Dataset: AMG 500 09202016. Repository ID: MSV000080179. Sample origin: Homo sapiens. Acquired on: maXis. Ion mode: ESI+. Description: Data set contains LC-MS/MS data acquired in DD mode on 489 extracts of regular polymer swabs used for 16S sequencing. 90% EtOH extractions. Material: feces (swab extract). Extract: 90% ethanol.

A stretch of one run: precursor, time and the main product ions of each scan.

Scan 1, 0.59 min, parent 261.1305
BEGIN PEAKS
98.9725 = 1.8
99.0399 = 2.5
111.0425 = 3.0
112.0522 = 3.3
114.0577 = 2.4
129.0565 = 3.8
132.1104 = 3.3
144.0438 = 2.3
169.0533 = 1.7
171.1116 = 2.2
187.0860 = 2.3
198.1515 = 2.5
202.9585 = 2.6
206.9938 = 2.4
209.0448 = 1.1
211.0490 = 2.6
217.0991 = 3.0
219.9131 = 1.5
225.0444 = 2.9
225.0701 = 1.1
234.0136 = 3.5
237.0651 = 3.3
239.1499 = 2.6
242.1105 = 2.5
243.1474 = 5.8
253.3046 = 2.6
255.0029 = 2.3
261.1310 = 100.0
END PEAKS

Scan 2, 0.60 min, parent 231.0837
BEGIN PEAKS
86.0976 = 4.6
95.0591 = 5.2
100.0729 = 5.8
112.1109 = 6.2
113.0351 = 6.5
117.0536 = 4.3
136.0024 = 2.5
137.0795 = 6.3
155.9596 = 3.8
168.9854 = 4.9
169.0289 = 7.4
184.1072 = 3.8
190.9645 = 3.4
195.0796 = 4.1
199.1081 = 5.5
200.0405 = 5.2
212.1700 = 7.2
231.0829 = 100.0
END PEAKS

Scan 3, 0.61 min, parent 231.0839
BEGIN PEAKS
87.0919 = 3.7
97.9902 = 11.5
98.9755 = 3.7
101.0604 = 6.1
108.0384 = 3.5
108.0805 = 4.3
111.0049 = 5.6
112.9665 = 4.9
113.0576 = 4.3
128.0667 = 7.0
147.1080 = 4.6
149.1782 = 6.4
160.9823 = 4.6
167.1092 = 7.0
184.1505 = 5.9
184.9747 = 5.7
193.1263 = 10.8
196.0580 = 3.3
198.9841 = 4.5
209.1267 = 6.9
212.1399 = 3.2
214.1633 = 5.3
231.0853 = 100.0
END PEAKS

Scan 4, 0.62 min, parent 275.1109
BEGIN PEAKS
102.0593 = 5.7
107.0704 = 8.6
145.0655 = 2.3
149.0109 = 6.8
154.0267 = 5.9
156.0950 = 5.7
161.0216 = 7.5
180.0764 = 8.6
184.1039 = 4.3
186.0758 = 7.7
192.0663 = 5.6
206.9763 = 8.6
211.1090 = 5.9
217.0943 = 2.0
221.0922 = 5.7
229.0027 = 2.2
235.1755 = 6.1
249.0583 = 4.7
256.9441 = 7.2
263.1018 = 6.5
273.1316 = 5.4
273.1833 = 3.9
275.1102 = 100.0
END PEAKS

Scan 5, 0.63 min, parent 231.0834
BEGIN PEAKS
99.0921 = 3.2
109.8895 = 4.7
109.9493 = 1.4
114.0870 = 4.6
116.9834 = 2.8
165.9592 = 2.7
170.0869 = 5.8
175.0072 = 5.3
179.9805 = 2.7
181.0446 = 5.4
187.1041 = 4.7
196.0126 = 2.5
196.0719 = 3.5
202.0625 = 2.9
203.0576 = 2.5
206.9769 = 3.2
213.0470 = 5.0
213.1233 = 2.9
219.0231 = 4.2
231.0823 = 100.0
END PEAKS

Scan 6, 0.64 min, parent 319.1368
BEGIN PEAKS
86.0336 = 4.0
95.0187 = 4.3
97.0143 = 4.9
105.0460 = 4.3
107.0464 = 5.1
115.0831 = 4.1
117.0688 = 5.8
134.9400 = 8.6
144.0371 = 5.1
146.9986 = 7.1
158.1550 = 4.1
163.0970 = 5.7
184.0970 = 4.9
207.0526 = 7.5
212.0478 = 4.5
213.0954 = 5.5
221.9808 = 6.1
242.9888 = 4.9
243.0124 = 4.0
257.2220 = 3.8
261.1249 = 5.1
262.1296 = 6.0
275.2538 = 5.5
282.0870 = 4.9
283.2639 = 5.1
292.9113 = 5.1
299.0226 = 5.2
300.0917 = 4.5
300.1534 = 5.1
301.0017 = 4.9
303.1155 = 6.6
313.2250 = 5.2
317.0975 = 4.3
317.1403 = 4.9
317.1869 = 5.8
319.1350 = 100.0
END PEAKS

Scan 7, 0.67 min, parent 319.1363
BEGIN PEAKS
85.0452 = 6.6
108.0825 = 10.5
118.0665 = 8.6
123.0211 = 7.1
130.9639 = 8.1
131.0032 = 7.1
136.8871 = 11.5
151.9774 = 7.4
153.0389 = 7.4
161.0579 = 8.6
163.1462 = 6.9
171.1396 = 6.6
173.0899 = 5.4
183.0492 = 8.3
184.9948 = 6.9
200.0742 = 10.0
201.0860 = 6.6
210.0182 = 7.4
222.9383 = 8.3
228.0547 = 8.3
240.2279 = 8.8
243.9931 = 12.5
245.0295 = 6.6
245.1092 = 5.6
250.9877 = 10.0
257.1570 = 6.9
261.0208 = 5.1
261.1305 = 7.1
270.0283 = 8.1
271.1834 = 11.3
275.1187 = 7.4
296.0599 = 5.9
313.0278 = 4.7
317.1203 = 10.3
317.1692 = 15.2
319.1351 = 100.0
END PEAKS

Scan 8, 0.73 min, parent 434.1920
BEGIN PEAKS
89.0594 = 30.1
107.9914 = 6.0
117.0679 = 23.7
127.0869 = 14.9
133.0872 = 42.3
136.0672 = 5.9
145.0379 = 5.6
151.0882 = 5.7
156.0601 = 6.7
163.0748 = 6.4
165.0365 = 6.8
169.0945 = 14.0
176.9745 = 5.7
177.1098 = 13.2
177.1678 = 7.2
180.1028 = 9.5
198.9671 = 5.6
200.0969 = 9.2
200.1412 = 7.5
201.0712 = 16.2
221.1458 = 6.4
257.1948 = 7.2
265.1703 = 6.8
268.1884 = 6.0
269.1192 = 6.0
291.1809 = 6.7
327.2018 = 10.0
328.0245 = 6.2
351.0790 = 5.9
352.1808 = 6.4
376.1674 = 7.6
392.1758 = 5.7
409.0490 = 5.7
415.2578 = 17.2
432.2769 = 12.1
434.1874 = 100.0
END PEAKS

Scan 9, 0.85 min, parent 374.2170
BEGIN PEAKS
117.0703 = 77.7
145.0647 = 32.2
147.0641 = 12.5
148.0734 = 22.3
157.0305 = 13.8
162.0735 = 12.1
162.0937 = 25.9
163.0741 = 22.8
178.1149 = 16.5
180.1001 = 100.0
181.0990 = 24.5
191.9260 = 13.0
198.9925 = 19.6
205.0024 = 19.6
212.0606 = 23.2
214.1008 = 7.1
223.0626 = 7.1
230.1142 = 12.1
233.0550 = 15.6
237.0198 = 14.7
259.9643 = 9.8
266.1365 = 13.0
286.1259 = 14.3
287.2007 = 13.4
293.1755 = 16.5
305.0252 = 11.6
306.0376 = 18.3
309.1526 = 11.6
326.9071 = 11.2
327.2060 = 17.4
331.1677 = 13.0
335.1443 = 12.5
336.9085 = 14.3
355.0556 = 10.3
372.0002 = 13.4
372.2519 = 11.6
END PEAKS

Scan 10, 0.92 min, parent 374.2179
BEGIN PEAKS
115.0521 = 5.9
117.0686 = 43.1
118.0703 = 7.3
141.0249 = 6.8
144.0557 = 6.3
145.0662 = 20.4
148.0690 = 8.2
149.1342 = 8.8
163.0142 = 5.4
163.0733 = 9.5
171.0246 = 6.6
180.1024 = 100.0
181.1064 = 24.9
185.1094 = 6.6
188.0173 = 6.6
194.0411 = 10.2
208.0599 = 8.2
213.1064 = 9.8
223.0751 = 7.5
228.0413 = 7.0
257.9884 = 7.9
267.0070 = 9.3
269.0323 = 6.8
276.0697 = 6.6
289.1821 = 7.7
294.1266 = 9.8
304.1850 = 7.9
311.2030 = 7.9
311.2864 = 5.9
328.2295 = 6.3
332.0354 = 10.7
335.0625 = 11.1
335.1698 = 11.3
337.0133 = 6.6
353.1991 = 7.0
358.1916 = 6.6
END PEAKS

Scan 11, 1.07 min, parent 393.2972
BEGIN PEAKS
136.0743 = 10.4
149.0154 = 15.1
155.0172 = 13.1
165.9693 = 15.1
167.0381 = 8.1
168.0479 = 11.2
171.0049 = 19.7
172.0837 = 9.3
172.9918 = 10.0
205.1589 = 11.2
221.1053 = 10.0
225.0679 = 10.0
225.0988 = 8.9
246.1053 = 6.2
248.8876 = 13.1
253.0041 = 10.8
285.1750 = 14.3
301.0615 = 15.4
307.1292 = 7.3
320.1463 = 13.1
323.1997 = 4.6
327.1617 = 9.3
329.1651 = 7.7
329.1985 = 17.8
331.1625 = 7.7
331.1968 = 15.8
331.3109 = 13.1
337.2017 = 7.0
345.1883 = 8.5
347.1685 = 18.9
350.0214 = 8.1
365.1864 = 13.5
393.2959 = 100.0
END PEAKS

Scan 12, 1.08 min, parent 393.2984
BEGIN PEAKS
114.9465 = 6.9
133.9827 = 8.2
145.0185 = 5.8
149.0239 = 15.8
151.0414 = 9.5
167.0359 = 23.7
172.9935 = 6.3
181.0698 = 12.1
182.0813 = 8.7
189.1105 = 7.7
198.9532 = 6.6
199.0053 = 9.0
207.0450 = 9.2
210.0007 = 7.9
223.0417 = 7.4
223.0594 = 7.1
244.1593 = 7.1
247.1158 = 7.9
259.1257 = 9.0
263.1420 = 9.8
266.9427 = 10.0
268.9976 = 9.2
274.0243 = 10.3
275.1558 = 6.6
285.1854 = 12.7
303.1878 = 11.3
325.2037 = 7.9
329.1830 = 8.2
330.2498 = 12.7
343.1713 = 8.2
347.1463 = 6.9
347.1927 = 35.6
348.1841 = 17.4
373.3203 = 11.3
391.1439 = 6.6
393.2951 = 100.0
END PEAKS

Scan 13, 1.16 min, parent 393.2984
BEGIN PEAKS
97.0994 = 12.7
113.1323 = 9.3
146.9685 = 12.3
147.0130 = 10.4
149.0210 = 23.5
157.9944 = 12.3
167.0523 = 15.3
194.9625 = 10.1
203.0389 = 14.2
225.0194 = 9.7
231.9592 = 11.9
238.9502 = 10.4
244.9609 = 14.9
252.9443 = 7.8
253.0835 = 8.6
263.0449 = 15.7
281.1651 = 12.3
303.1938 = 14.9
317.0435 = 13.4
323.1550 = 11.6
330.1968 = 18.7
331.1883 = 16.4
335.1375 = 12.7
337.1933 = 14.2
346.2290 = 9.3
347.1499 = 14.2
347.1901 = 35.4
348.1915 = 17.9
348.6817 = 14.9
351.4028 = 10.1
362.8769 = 11.6
371.1877 = 13.1
375.0096 = 20.9
375.1313 = 17.5
391.0989 = 12.3
393.2975 = 100.0
END PEAKS

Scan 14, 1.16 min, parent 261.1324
BEGIN PEAKS
86.0946 = 13.9
89.0561 = 9.0
102.0228 = 17.4
136.0726 = 8.7
143.0417 = 8.7
146.9972 = 16.8
152.0688 = 15.8
152.1052 = 10.0
178.9875 = 11.6
209.0759 = 12.6
218.9390 = 11.9
225.1832 = 4.5
234.9499 = 13.9
245.0433 = 8.1
259.1137 = 10.0
261.1294 = 100.0
END PEAKS

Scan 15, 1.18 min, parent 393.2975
BEGIN PEAKS
138.9192 = 5.2
149.0295 = 9.9
150.0255 = 12.7
157.0152 = 6.5
165.0329 = 7.6
167.0367 = 6.1
179.0513 = 4.5
187.0302 = 5.8
188.9706 = 5.6
191.0862 = 5.8
214.8690 = 4.5
225.0428 = 8.8
239.0579 = 4.8
244.2162 = 9.9
248.0980 = 5.8
251.0365 = 9.1
253.0330 = 8.4
264.9817 = 5.6
278.2119 = 5.8
283.0995 = 6.1
307.1447 = 4.7
311.1668 = 5.2
327.1883 = 4.8
329.1742 = 8.0
330.9672 = 5.4
333.7825 = 7.4
339.0544 = 5.8
347.1806 = 11.4
357.2252 = 6.1
359.2621 = 4.5
361.2571 = 14.1
363.9218 = 5.2
365.1982 = 10.8
377.2908 = 5.4
381.2303 = 5.8
393.2976 = 100.0
END PEAKS

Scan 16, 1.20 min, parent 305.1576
BEGIN PEAKS
114.0568 = 15.3
150.9964 = 4.7
171.0312 = 11.8
184.0936 = 12.1
201.0294 = 7.7
201.1212 = 6.8
208.0500 = 10.9
215.0540 = 9.1
217.0175 = 9.7
227.1895 = 10.6
244.0497 = 13.3
245.1063 = 12.7
245.8941 = 8.3
248.9345 = 5.3
252.1307 = 13.6
255.0809 = 6.2
259.1171 = 10.3
262.1001 = 8.3
264.2363 = 14.7
275.1415 = 9.7
276.1577 = 8.0
279.1508 = 6.5
281.8565 = 8.0
293.1194 = 3.5
300.0877 = 10.0
300.9017 = 12.4
301.1897 = 5.9
303.0352 = 6.5
303.1449 = 7.7
305.1584 = 100.0
END PEAKS

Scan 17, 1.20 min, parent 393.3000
BEGIN PEAKS
77.0392 = 5.7
91.0533 = 8.3
113.1334 = 18.7
113.9753 = 7.8
146.9901 = 9.2
149.0280 = 35.8
165.0430 = 5.0
168.0417 = 10.4
202.0945 = 9.0
219.1248 = 8.1
229.0593 = 7.8
230.0100 = 7.8
236.9665 = 9.2
252.1381 = 9.0
278.8312 = 7.8
281.1753 = 9.5
285.1774 = 6.4
308.1364 = 6.4
319.0948 = 7.8
322.2326 = 6.2
325.1437 = 8.1
327.1508 = 6.4
328.1675 = 4.5
329.1730 = 6.4
347.1842 = 11.4
360.1714 = 6.4
367.0774 = 5.2
369.0210 = 6.4
393.3009 = 100.0
END PEAKS

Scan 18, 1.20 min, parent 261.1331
BEGIN PEAKS
81.0697 = 38.0
95.0863 = 76.0
99.0412 = 86.0
113.0602 = 60.0
128.9983 = 40.0
132.0911 = 68.0
142.0453 = 38.0
148.0972 = 66.0
156.0744 = 44.0
170.0895 = 58.0
184.0397 = 92.0
186.0391 = 60.0
197.1134 = 68.0
200.2094 = 96.0
202.1251 = 100.0
233.0928 = 66.0
238.0291 = 48.0
243.2057 = 34.0
245.0364 = 60.0
END PEAKS

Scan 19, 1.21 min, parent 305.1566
BEGIN PEAKS
83.0841 = 5.5
95.0872 = 5.7
149.1316 = 8.1
153.0679 = 9.3
159.0760 = 5.3
167.9957 = 5.9
170.9558 = 7.7
176.0042 = 4.9
184.0727 = 5.7
196.9555 = 5.1
204.9292 = 7.9
205.0825 = 8.1
206.0659 = 6.7
209.0199 = 4.3
210.9157 = 4.9
227.2008 = 5.3
233.0321 = 5.7
237.1360 = 5.9
257.2314 = 6.3
261.9040 = 5.1
269.0847 = 6.5
271.0567 = 8.1
275.1545 = 11.1
281.9323 = 7.9
281.9789 = 6.1
293.1327 = 3.4
303.1323 = 7.3
303.1866 = 5.1
303.2130 = 6.9
305.1563 = 100.0
END PEAKS

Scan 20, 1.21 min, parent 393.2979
BEGIN PEAKS
83.0821 = 7.3
148.9849 = 17.1
149.0206 = 64.5
150.0306 = 16.3
152.9556 = 13.9
155.0366 = 10.6
157.9913 = 14.3
180.9763 = 13.5
216.0480 = 9.8
234.0971 = 12.7
238.0659 = 13.5
254.0008 = 9.0
265.1158 = 9.8
279.9330 = 11.0
283.9807 = 11.0
284.8895 = 9.4
289.1165 = 9.8
295.1028 = 11.0
297.1089 = 13.9
307.1308 = 14.7
328.1569 = 11.0
329.1787 = 12.2
333.2103 = 13.1
344.9286 = 10.6
347.1854 = 4.9
349.2148 = 11.0
353.9427 = 24.1
369.1951 = 10.6
376.1079 = 12.2
391.3041 = 17.6
393.2962 = 100.0
END PEAKS

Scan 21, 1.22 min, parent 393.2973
BEGIN PEAKS
85.1005 = 6.9
98.9746 = 7.4
116.0758 = 6.8
149.0218 = 22.7
165.0355 = 4.2
165.9741 = 6.6
168.0361 = 9.3
182.9950 = 5.6
193.0324 = 5.4
196.0743 = 5.4
209.0835 = 6.3
215.0061 = 6.4
233.0664 = 5.4
239.0312 = 5.2
248.1073 = 6.4
260.0748 = 6.9
260.9238 = 7.3
272.8876 = 6.3
276.1649 = 6.6
295.1041 = 5.2
313.2119 = 5.4
329.1744 = 5.6
335.1726 = 5.1
335.9294 = 8.3
344.0997 = 7.1
347.0375 = 4.4
347.1976 = 7.6
348.1985 = 7.4
357.1165 = 4.6
357.2357 = 5.2
359.3737 = 6.4
365.1953 = 14.6
366.2031 = 5.9
366.9901 = 5.1
377.0786 = 6.1
393.2945 = 100.0
END PEAKS

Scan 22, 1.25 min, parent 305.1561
BEGIN PEAKS
135.1138 = 9.1
136.0742 = 9.4
148.1166 = 3.1
161.0087 = 7.1
163.0285 = 7.1
173.1288 = 10.2
183.9846 = 11.6
189.1031 = 8.5
210.0454 = 8.8
227.1988 = 7.4
228.1970 = 11.9
232.8842 = 9.4
240.8635 = 10.5
263.1631 = 6.5
263.9004 = 8.0
275.1511 = 3.4
281.9169 = 11.1
288.1439 = 6.0
293.0967 = 4.8
303.1366 = 10.8
305.1532 = 100.0
END PEAKS

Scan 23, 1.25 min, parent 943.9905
BEGIN PEAKS
82.9450 = 9.8
174.0050 = 13.4
263.9126 = 15.2
279.1667 = 7.1
311.2147 = 10.3
367.2609 = 9.4
382.9153 = 11.6
386.8249 = 13.4
392.9490 = 21.9
394.8419 = 11.6
429.1522 = 11.6
486.7050 = 13.0
516.4308 = 15.2
563.0288 = 9.4
603.2076 = 17.0
614.4093 = 11.2
648.8730 = 16.1
651.0311 = 10.7
667.0598 = 8.9
697.0737 = 10.7
707.2275 = 16.1
732.8358 = 12.5
737.4639 = 13.4
743.7536 = 8.9
764.7708 = 15.6
765.8164 = 15.6
768.1817 = 17.4
799.1749 = 14.3
802.0074 = 13.8
803.3799 = 9.4
815.0883 = 10.3
816.8903 = 8.9
827.6943 = 12.5
870.6592 = 18.8
941.6622 = 8.9
943.9879 = 100.0
END PEAKS

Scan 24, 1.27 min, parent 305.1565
BEGIN PEAKS
113.0601 = 8.7
116.9633 = 5.7
131.9746 = 7.4
155.0097 = 6.2
170.9057 = 5.7
181.0951 = 6.0
187.0259 = 9.9
191.0620 = 5.7
208.9915 = 8.0
209.0808 = 8.0
215.0155 = 7.6
223.1013 = 4.8
249.1443 = 6.4
260.0124 = 4.1
263.9068 = 9.2
271.1683 = 2.5
275.0901 = 6.7
276.1458 = 5.3
276.9007 = 5.7
277.1440 = 10.6
279.0724 = 7.1
279.9089 = 6.7
281.9187 = 3.4
286.1515 = 7.1
303.1443 = 9.9
303.1804 = 7.6
305.1592 = 100.0
END PEAKS

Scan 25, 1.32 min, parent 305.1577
BEGIN PEAKS
95.0852 = 12.4
105.0681 = 8.0
125.1338 = 9.3
127.0894 = 10.1
166.9953 = 8.2
173.0858 = 7.7
180.0379 = 18.0
189.0418 = 17.8
199.1722 = 7.2
207.0516 = 11.3
221.9768 = 6.4
229.0073 = 7.0
233.0037 = 12.4
237.8796 = 8.8
244.1174 = 9.5
249.1049 = 8.2
253.9108 = 7.7
257.2443 = 8.0
258.1492 = 6.7
259.1475 = 10.6
259.2394 = 8.2
262.8929 = 6.7
263.8999 = 8.2
265.9138 = 8.5
278.2078 = 11.1
280.9196 = 7.5
285.2421 = 7.7
285.2793 = 8.5
289.2178 = 8.5
295.9615 = 9.8
303.1266 = 8.5
303.1801 = 12.9
303.2121 = 6.4
303.2368 = 6.7
303.2849 = 8.2
305.1561 = 100.0
END PEAKS

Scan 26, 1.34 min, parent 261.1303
BEGIN PEAKS
84.0408 = 6.8
98.9749 = 9.2
115.0746 = 9.7
122.0620 = 6.6
128.9825 = 5.6
166.9736 = 10.7
198.1086 = 8.7
214.9312 = 5.3
219.0657 = 4.9
236.8895 = 9.5
242.1491 = 7.0
244.1227 = 13.8
254.9973 = 10.4
259.2392 = 4.9
261.1312 = 100.0
END PEAKS

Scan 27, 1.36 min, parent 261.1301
BEGIN PEAKS
80.9353 = 11.9
84.0412 = 11.9
110.9764 = 9.7
126.0898 = 10.4
141.0201 = 8.2
148.0150 = 10.4
187.0416 = 22.3
198.9480 = 21.2
216.1192 = 14.1
225.0663 = 9.7
236.9418 = 14.1
244.1161 = 22.7
261.1299 = 100.0
END PEAKS

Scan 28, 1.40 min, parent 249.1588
BEGIN PEAKS
82.0638 = 13.6
87.0525 = 4.7
111.0412 = 14.0
128.0705 = 11.7
130.0457 = 16.7
132.0425 = 10.1
133.9723 = 13.6
136.0729 = 100.0
137.0794 = 15.2
154.0802 = 9.3
188.1075 = 9.3
233.8842 = 9.3
END PEAKS

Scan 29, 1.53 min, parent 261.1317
BEGIN PEAKS
81.0739 = 12.4
84.0435 = 7.6
130.0528 = 6.7
132.1026 = 23.6
155.0586 = 8.8
179.1025 = 9.4
187.9229 = 11.5
196.9324 = 8.8
214.0917 = 6.7
218.9311 = 9.7
232.0533 = 7.6
243.0385 = 17.6
244.1193 = 17.6
253.2764 = 10.0
261.1304 = 100.0
END PEAKS

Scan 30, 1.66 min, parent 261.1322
BEGIN PEAKS
84.0455 = 3.2
86.0950 = 10.8
132.1050 = 11.6
142.0483 = 6.5
156.9944 = 2.2
163.0042 = 5.1
182.9337 = 3.6
183.1810 = 5.2
198.1142 = 8.4
201.0625 = 5.4
212.9849 = 2.9
219.9353 = 6.5
236.9400 = 5.9
259.1199 = 4.9
261.1314 = 100.0
END PEAKS
